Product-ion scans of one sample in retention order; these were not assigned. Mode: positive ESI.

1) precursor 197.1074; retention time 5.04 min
154.048 100
124.082 57
98.026 46
70.027 44
197.106 26
169.109 26
72.041 17
153.040 14
125.041 11
100.041 10

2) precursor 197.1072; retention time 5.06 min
154.048 100
98.026 61
124.083 58
70.026 53
197.107 27
169.109 24
72.043 19
153.039 18
141.111 17
100.043 12

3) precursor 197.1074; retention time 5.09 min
154.047 100
124.083 51
98.027 47
169.109 32
197.106 26
70.027 26
153.039 24
72.042 24
100.042 15
180.078 9

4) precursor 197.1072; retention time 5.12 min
154.048 100
98.026 60
70.026 52
124.083 44
197.107 40
169.109 25
153.040 25
72.042 16
141.112 16
155.050 9

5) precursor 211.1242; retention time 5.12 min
154.049 100
211.124 83
138.100 60
98.027 57
70.027 51
86.062 30
183.127 30
114.061 29
166.100 11
155.128 11

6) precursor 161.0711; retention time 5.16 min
130.036 100
146.046 51
131.021 50
145.038 49
115.023 35
121.035 35
105.038 30
132.051 29
143.047 28
161.071 25

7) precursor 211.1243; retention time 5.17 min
154.048 100
98.027 75
138.100 69
70.026 54
211.124 43
114.060 23
155.129 20
86.061 19
153.039 19
183.126 19

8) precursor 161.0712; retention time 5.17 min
130.036 100
146.046 41
115.024 38
132.051 38
143.048 33
131.021 31
105.037 20
121.035 19
145.038 18
117.027 18

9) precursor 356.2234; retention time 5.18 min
320.243 100
321.246 16
123.088 6
105.037 5
76.968 4
133.005 4
338.333 4
117.039 4
123.052 4

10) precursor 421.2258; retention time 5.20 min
421.226 100
321.132 66
146.955 64
221.036 39
130.973 21
166.998 14
148.986 13
203.022 11
322.134 11
105.039 5

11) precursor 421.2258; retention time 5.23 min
421.225 100
321.133 81
146.956 50
221.036 41
130.973 36
148.985 29
322.138 8
203.021 7
211.126 7
166.998 7

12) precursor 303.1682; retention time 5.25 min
170.990 100
136.980 60
152.977 56
120.984 51
154.993 38
237.079 13
203.072 13
171.990 9
221.086 9
303.168 7

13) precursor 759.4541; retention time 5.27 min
346.133 100
318.135 77
233.043 60
300.125 33
176.014 33
86.060 30
254.136 21
399.249 20
319.141 20
381.235 18

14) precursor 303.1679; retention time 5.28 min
170.990 100
136.980 56
152.977 51
120.983 47
154.994 33
237.080 16
221.084 15
171.991 9
137.981 7
303.168 7

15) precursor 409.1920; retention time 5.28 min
409.190 100
225.025 23
226.025 13
227.023 11
299.042 6
223.022 6
223.044 6
211.125 5
224.043 5
167.030 5

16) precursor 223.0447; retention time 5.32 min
208.992 100
207.011 67
190.978 64
209.992 22
208.011 15
191.979 10
169.011 9
196.951 9
214.965 7
210.991 7

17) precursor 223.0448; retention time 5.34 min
208.992 100
207.013 80
190.980 70
209.993 18
191.981 12
150.999 11
210.993 11
169.010 10
192.978 10
208.016 9

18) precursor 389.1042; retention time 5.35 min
225.024 100
223.044 39
299.048 34
207.012 18
226.025 17
167.031 11
281.037 10
227.018 10
149.018 8
300.049 8

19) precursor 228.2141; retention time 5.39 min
228.214 100
88.041 16
102.058 15
130.093 7
116.077 7
148.986 6
148.058 6
98.940 5
154.135 5
181.073 5

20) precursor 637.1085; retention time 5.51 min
637.106 100
635.307 10
321.226 7
635.138 4

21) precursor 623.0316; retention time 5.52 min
623.032 100
540.004 98
477.985 41
558.015 32
393.963 24
475.989 23
455.982 21
413.970 16
415.965 14
331.943 12

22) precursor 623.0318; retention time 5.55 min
623.032 100
540.004 96
477.984 39
558.015 33
393.963 23
475.989 22
455.983 20
413.970 15
415.965 15
331.943 13

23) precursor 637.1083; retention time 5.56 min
637.109 100
635.305 19
635.252 6
635.118 4
619.103 3
589.296 3
321.228 3
635.378 2
418.019 2

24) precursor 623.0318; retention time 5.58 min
623.032 100
540.004 93
477.985 38
558.015 31
393.963 24
475.990 22
455.983 21
413.970 16
415.966 14
331.943 12

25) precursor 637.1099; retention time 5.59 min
637.109 100
635.302 8
361.015 3
619.092 2
620.107 2
337.226 2
359.016 1
589.301 1
286.992 1
543.291 1

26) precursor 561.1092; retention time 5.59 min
561.109 100
357.062 5
559.131 5
559.284 3
559.398 3
358.052 3
559.527 3
301.049 2

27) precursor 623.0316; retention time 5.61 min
623.032 100
540.004 97
477.985 38
558.015 31
475.989 22
455.982 21
393.963 21
413.970 15
331.943 13
415.966 13

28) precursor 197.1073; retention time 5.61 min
154.048 100
98.026 61
70.026 55
124.082 46
169.109 26
197.109 23
153.039 15
100.042 12
141.110 11
72.043 8

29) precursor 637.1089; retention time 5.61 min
637.110 100
635.300 10
589.290 4
321.224 4
595.178 4
301.047 3
635.432 2
619.097 2
299.052 2

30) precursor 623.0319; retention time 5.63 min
623.031 100
540.004 98
477.985 38
558.014 30
393.963 23
475.988 22
455.982 20
415.966 15
413.971 14
331.942 11

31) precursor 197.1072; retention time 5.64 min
154.047 100
197.108 58
98.027 53
70.026 47
124.083 42
153.039 27
169.107 19
72.043 18
155.053 10
141.113 10

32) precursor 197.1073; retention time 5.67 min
154.047 100
98.026 51
124.081 45
197.109 35
70.026 33
169.108 25
141.113 20
72.043 20
153.041 11
126.049 8

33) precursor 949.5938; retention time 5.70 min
363.163 100
419.228 82
475.293 48
420.232 24
364.166 22
476.295 15
307.097 14
421.235 4
308.101 3
365.168 2

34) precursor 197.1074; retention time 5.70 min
154.047 100
98.026 54
70.026 49
197.107 33
124.083 31
169.108 21
141.110 16
153.041 11
111.995 10
126.050 10

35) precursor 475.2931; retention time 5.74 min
251.030 100
307.097 86
363.163 65
308.100 16
364.166 14
252.034 12
419.228 4
269.042 3

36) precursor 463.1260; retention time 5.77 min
299.049 100
225.025 88
223.045 56
300.049 29
281.037 28
226.025 20
301.047 16
207.012 15
284.996 15
224.046 10

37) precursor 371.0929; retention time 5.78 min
284.996 100
299.049 44
266.984 36
268.966 30
73.009 28
285.994 24
286.995 22
167.031 15
149.019 15
324.313 11

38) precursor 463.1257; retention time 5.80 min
299.049 100
225.025 91
223.045 51
300.050 28
281.037 26
226.025 17
207.012 15
301.047 15
284.997 14
227.020 10

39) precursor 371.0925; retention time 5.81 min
284.996 100
299.051 36
266.986 36
268.965 31
73.009 23
303.011 17
281.040 17
324.315 16
91.021 16
167.032 11

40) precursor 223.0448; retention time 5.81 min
208.992 100
190.979 65
207.012 62
191.978 15
208.011 13
169.012 11
209.991 11
73.009 9
214.965 9
189.000 6

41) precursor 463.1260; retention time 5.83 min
299.049 100
225.025 94
223.045 52
300.050 30
281.037 25
226.026 19
207.012 17
301.047 15
284.996 13
224.046 11

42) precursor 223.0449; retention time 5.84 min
208.991 100
190.980 52
207.012 47
209.994 19
169.010 15
191.981 12
208.016 11
210.990 8
192.974 7
150.998 7

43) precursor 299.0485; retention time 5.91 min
299.049 100
283.016 77
266.983 73
225.024 61
256.247 39
265.005 31
281.037 26
284.018 23
248.972 22
267.985 18

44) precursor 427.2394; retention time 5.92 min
427.240 100
315.109 35
167.080 28
301.131 16
188.995 15
84.045 7
316.113 7
311.284 6
302.136 4
170.982 4

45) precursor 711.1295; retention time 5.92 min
711.128 100
353.253 6
497.275 4
378.322 3
361.021 3
415.028 3
537.492 3
428.243 2
538.497 2
420.989 2

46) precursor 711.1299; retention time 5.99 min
711.128 100
353.258 3
359.028 2
693.116 2
360.035 2
417.026 2
427.236 2
537.479 2
357.060 1
361.018 1

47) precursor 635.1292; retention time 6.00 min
635.128 100
633.450 12
357.057 10
299.050 6
301.047 5
355.062 4
353.258 4
358.059 3
356.062 3
300.048 2

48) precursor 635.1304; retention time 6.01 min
635.129 100
633.455 14
357.060 8
301.047 4
356.062 4
353.259 3
633.154 3
358.055 3
355.058 3
223.041 3

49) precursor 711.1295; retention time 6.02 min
711.128 100
709.442 4
223.041 3
537.483 3
708.474 3
427.238 3
429.258 2
361.019 2
709.487 2
708.163 2

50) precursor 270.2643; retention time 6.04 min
270.265 100
88.040 9
102.059 7
158.163 3
116.076 3

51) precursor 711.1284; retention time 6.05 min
711.129 100
537.482 5
708.499 4
427.239 3
355.057 3
413.254 3
319.249 3
693.122 3
224.048 2
359.015 2

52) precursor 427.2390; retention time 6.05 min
427.238 100
315.107 58
301.129 53
188.993 23
167.080 17
311.283 16
170.983 16
425.285 15
324.314 13
409.096 11

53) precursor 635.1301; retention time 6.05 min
635.128 100
633.459 32
633.148 12
633.342 10
357.058 9
286.000 7
301.044 6
356.062 6
283.251 5
358.061 5

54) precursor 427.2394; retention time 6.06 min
427.238 100
315.107 41
301.126 18
167.080 14
425.277 13
333.068 11
120.999 10
409.103 9
170.986 8
316.113 8

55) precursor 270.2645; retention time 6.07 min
270.264 100
102.059 14
116.077 3
144.111 3

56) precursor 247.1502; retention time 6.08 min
124.057 100
148.059 36
154.047 28
165.090 15
107.028 13
98.025 10
120.050 8
172.087 6
153.045 6
125.060 5

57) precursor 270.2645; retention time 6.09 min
270.264 100
88.041 8
116.076 7
102.060 7
95.051 5
172.144 4
79.018 3
160.059 3

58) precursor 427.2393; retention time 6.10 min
427.239 100
315.108 64
167.079 22
120.998 18
311.284 17
333.063 16
324.314 8
301.127 7
84.046 7
109.070 7

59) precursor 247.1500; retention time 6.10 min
124.058 100
148.060 29
120.049 21
154.049 19
165.087 6
107.028 5
125.055 4
121.072 4
245.185 3

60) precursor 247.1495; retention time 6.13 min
124.057 100
154.049 21
148.061 20
120.049 19
107.029 9
98.027 8
125.059 6
189.092 6
153.039 5
245.115 4

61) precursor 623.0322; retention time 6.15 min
540.004 100
623.032 97
477.985 40
558.015 33
393.963 25
475.989 23
455.983 22
413.970 17
331.943 15
415.965 15

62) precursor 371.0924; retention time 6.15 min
284.995 100
368.416 46
266.983 45
299.048 32
324.316 24
268.965 24
73.009 21
283.017 16
268.248 16
369.418 15

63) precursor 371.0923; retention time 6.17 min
284.996 100
299.048 40
266.984 38
268.964 32
73.009 24
285.996 20
368.416 16
286.994 13
281.037 13
283.016 11

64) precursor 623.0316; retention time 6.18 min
623.031 100
540.003 94
477.985 37
558.015 31
475.989 22
393.963 22
455.982 18
413.970 15
415.966 13
331.943 11

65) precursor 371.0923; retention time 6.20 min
284.996 100
266.984 45
299.049 41
268.964 33
73.009 28
285.997 20
283.017 15
91.022 13
167.031 13
281.036 12

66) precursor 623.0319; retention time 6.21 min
623.032 100
540.004 89
477.985 34
558.015 28
475.989 19
393.963 19
455.982 17
413.970 13
415.965 12
331.942 10

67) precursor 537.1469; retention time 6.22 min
355.060 100
284.996 88
299.049 67
223.045 63
225.025 54
356.061 40
266.984 23
357.058 22
285.996 21
300.049 21

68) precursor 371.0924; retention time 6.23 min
284.996 100
266.984 40
299.049 38
268.964 35
73.009 30
285.996 21
283.018 14
286.994 13
303.007 12
91.023 11

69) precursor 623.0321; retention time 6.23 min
623.032 100
540.004 94
477.985 36
558.015 29
475.989 19
393.963 19
455.982 18
413.970 13
415.966 11
541.007 11

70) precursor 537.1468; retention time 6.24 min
355.060 100
284.996 85
299.049 66
225.024 54
223.045 54
356.061 32
357.058 23
266.984 20
285.996 20
300.050 19

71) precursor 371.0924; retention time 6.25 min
284.996 100
266.984 49
299.049 42
368.416 38
73.009 37
268.963 37
324.315 26
283.018 22
285.994 18
369.418 17

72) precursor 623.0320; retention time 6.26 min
623.032 100
540.004 91
477.985 37
558.015 29
475.989 20
393.963 19
455.983 17
415.967 13
413.970 12
541.007 10

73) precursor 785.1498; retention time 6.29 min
785.150 100
194.981 6
105.037 5
360.017 4
593.547 4
420.995 3
607.401 3
299.048 3
357.054 3
122.067 3

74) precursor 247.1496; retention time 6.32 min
124.057 100
148.060 24
120.051 14
165.089 10
107.030 9
154.048 7
98.026 7
149.062 5
212.125 4
121.053 3

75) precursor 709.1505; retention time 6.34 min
709.149 100
355.062 9
357.057 9
356.061 7
223.045 5
299.051 5
300.050 3
707.485 3
301.046 3
225.045 3

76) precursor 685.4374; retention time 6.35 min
685.438 100
355.060 7
311.282 4
356.059 4
299.047 3
223.045 3
429.079 2
284.998 2
225.023 2
297.263 2

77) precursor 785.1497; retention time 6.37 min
785.148 100
194.981 9
357.051 3
359.018 3
105.039 3
122.066 3
551.323 3
607.395 3
417.024 2
360.024 2

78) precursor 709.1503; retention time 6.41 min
709.151 100
357.057 9
356.061 6
706.517 6
707.499 5
355.058 5
705.515 5
551.328 4
359.016 3
300.051 3

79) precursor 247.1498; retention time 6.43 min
124.057 100
148.060 21
120.050 17
165.088 7
107.028 7
154.046 6
125.061 5
98.027 5
149.065 4
83.023 3

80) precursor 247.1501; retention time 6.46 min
124.057 100
148.061 19
120.050 11
154.047 9
107.028 8
165.089 6
83.026 4
98.026 4
172.092 3
125.059 2

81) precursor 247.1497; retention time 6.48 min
124.057 100
148.061 28
154.049 11
125.060 10
107.030 9
165.088 9
120.052 9
98.026 6
153.040 4
245.110 3

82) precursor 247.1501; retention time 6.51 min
124.058 100
148.061 24
120.052 16
165.089 9
154.048 9
107.027 6
125.061 5
98.026 4
103.021 3
93.035 3

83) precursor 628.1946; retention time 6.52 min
355.060 100
299.049 53
223.045 52
284.996 44
356.060 37
225.025 28
359.019 27
357.058 20
371.092 18
300.049 16

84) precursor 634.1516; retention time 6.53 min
634.151 100
357.058 15
358.058 12
356.061 9
301.047 9
286.994 7
223.045 7
225.040 6
300.052 6
359.057 5

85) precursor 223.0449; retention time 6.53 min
208.992 100
207.012 55
190.979 46
209.992 16
169.012 10
191.979 8
210.989 8
192.975 7
208.014 7
73.009 5

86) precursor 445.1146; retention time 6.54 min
359.019 100
167.032 74
225.024 65
149.019 54
341.007 32
360.018 25
342.989 23
73.009 22
443.329 22
147.039 19

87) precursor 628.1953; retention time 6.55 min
355.060 100
223.045 54
299.049 52
284.996 45
356.061 36
225.025 29
359.019 26
357.059 18
371.092 17
281.037 15

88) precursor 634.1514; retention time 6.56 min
634.151 100
357.058 14
358.059 11
356.061 9
301.047 7
223.045 6
286.994 5
225.041 5
300.050 4
359.057 4

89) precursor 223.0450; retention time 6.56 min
208.992 100
207.012 62
190.979 61
209.992 13
208.014 10
169.011 9
191.980 9
210.989 8
196.954 7
150.998 6

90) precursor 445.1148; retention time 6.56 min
359.019 100
167.031 63
149.019 62
225.025 57
341.008 34
360.019 33
73.009 27
342.989 26
147.039 24
324.973 20

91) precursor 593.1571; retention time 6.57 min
355.060 100
284.996 85
299.048 58
239.077 51
356.061 35
266.984 24
149.019 23
285.996 23
167.031 22
221.065 22

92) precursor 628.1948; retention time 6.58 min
355.060 100
223.045 55
299.049 52
284.996 46
356.061 36
225.025 29
359.019 25
357.058 19
371.092 17
300.050 15

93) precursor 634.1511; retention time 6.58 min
634.150 100
357.058 17
358.059 13
356.060 10
223.044 8
286.993 7
224.046 7
225.041 7
301.047 6
359.055 5

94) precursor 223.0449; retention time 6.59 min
208.992 100
207.012 62
190.979 60
209.991 13
169.010 12
210.989 8
191.980 7
208.012 7
196.955 7
214.966 5

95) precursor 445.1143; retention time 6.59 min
359.019 100
167.031 63
225.025 58
149.018 55
360.019 39
341.008 33
73.009 30
342.989 26
361.016 25
147.039 24

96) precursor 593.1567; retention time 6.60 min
355.060 100
284.996 88
299.048 55
239.077 48
356.061 41
167.031 27
266.984 22
418.989 22
149.019 20
357.058 20

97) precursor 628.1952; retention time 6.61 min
355.060 100
299.049 58
223.045 56
284.996 47
356.061 35
225.025 33
359.019 28
357.058 20
371.092 17
300.050 16

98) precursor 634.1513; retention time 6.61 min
634.151 100
357.058 16
358.059 14
356.060 9
301.048 7
286.993 7
223.045 7
225.042 7
359.055 5
299.049 5

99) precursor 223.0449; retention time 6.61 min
208.992 100
207.012 71
190.980 63
209.991 13
208.012 12
169.012 11
210.989 11
196.955 9
150.997 8
73.009 7

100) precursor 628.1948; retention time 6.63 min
355.059 100
299.049 58
223.045 54
284.996 51
356.060 36
225.024 35
359.019 23
357.057 20
285.996 16
371.092 16

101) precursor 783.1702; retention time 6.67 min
783.170 100
357.059 12
355.061 11
356.060 9
299.049 8
223.046 7
122.067 6
105.037 5
551.328 5
361.016 4

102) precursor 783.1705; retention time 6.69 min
783.170 100
357.058 12
355.060 12
356.060 9
223.046 8
299.050 7
122.067 7
301.046 5
431.084 4
105.038 4

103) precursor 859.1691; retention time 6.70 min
859.168 100
359.018 5
857.189 4
355.060 4
413.256 4
357.059 3
299.048 3
663.457 3
607.386 3
356.060 2

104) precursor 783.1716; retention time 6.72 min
783.169 100
122.066 11
355.061 10
105.038 9
356.060 8
551.323 8
663.452 8
357.059 7
393.288 7
223.044 7

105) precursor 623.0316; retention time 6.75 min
623.031 100
540.003 87
477.984 35
558.015 30
393.963 21
475.989 18
455.982 18
415.965 13
413.970 12
331.943 12

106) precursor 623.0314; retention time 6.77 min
623.031 100
540.004 90
477.985 35
558.015 29
475.990 20
393.963 19
455.982 19
413.971 12
415.966 12
331.942 11

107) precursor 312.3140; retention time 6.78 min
312.314 100
88.040 9
130.095 7
71.048 4
225.024 3

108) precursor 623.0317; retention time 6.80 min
623.032 100
540.003 93
477.985 34
558.014 28
393.963 20
475.989 19
455.982 18
413.970 13
415.965 12
331.942 11

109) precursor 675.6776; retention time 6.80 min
338.331 100
321.304 38
339.334 30
303.294 25
495.263 17
551.328 15
97.067 10
114.060 9
184.147 9
135.088 8

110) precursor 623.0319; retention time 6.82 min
623.031 100
540.004 84
477.985 32
558.014 27
393.963 18
475.989 17
455.982 17
413.970 11
415.966 10
331.943 10

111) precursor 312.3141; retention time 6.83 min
312.314 100
116.076 7
225.024 7
299.048 3
88.038 2
158.137 2
114.059 2
200.181 2
310.315 2

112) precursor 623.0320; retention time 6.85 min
623.031 100
540.004 89
477.985 35
558.015 29
393.963 20
455.982 20
475.990 20
415.966 13
331.942 12
413.969 12

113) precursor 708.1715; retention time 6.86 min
708.171 100
357.059 15
358.058 12
356.061 10
223.044 8
355.060 7
361.017 7
301.047 7
299.050 7
225.040 5

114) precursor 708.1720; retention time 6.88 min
708.171 100
357.058 17
358.058 11
356.061 10
361.017 8
355.060 7
299.050 7
301.049 7
223.045 7
300.050 6

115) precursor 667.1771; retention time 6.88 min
359.019 100
360.020 35
341.007 32
225.025 31
239.077 30
355.060 29
299.048 23
167.031 23
429.081 22
284.996 21

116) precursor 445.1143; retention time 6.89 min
359.019 100
225.025 61
167.031 57
149.018 52
360.019 36
341.008 29
342.988 28
147.038 19
73.008 19
361.016 19

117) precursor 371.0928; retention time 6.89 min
284.995 100
368.415 70
299.049 54
266.984 44
268.964 36
73.009 30
369.422 25
324.314 25
285.997 24
167.031 19

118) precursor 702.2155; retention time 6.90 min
355.060 100
299.049 50
359.019 45
223.045 44
356.061 36
284.996 33
371.092 22
429.082 21
225.025 20
357.058 19

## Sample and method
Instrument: impact HD
Run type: pooled QC
Data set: Human Skin Microbiome Isolates
MassIVE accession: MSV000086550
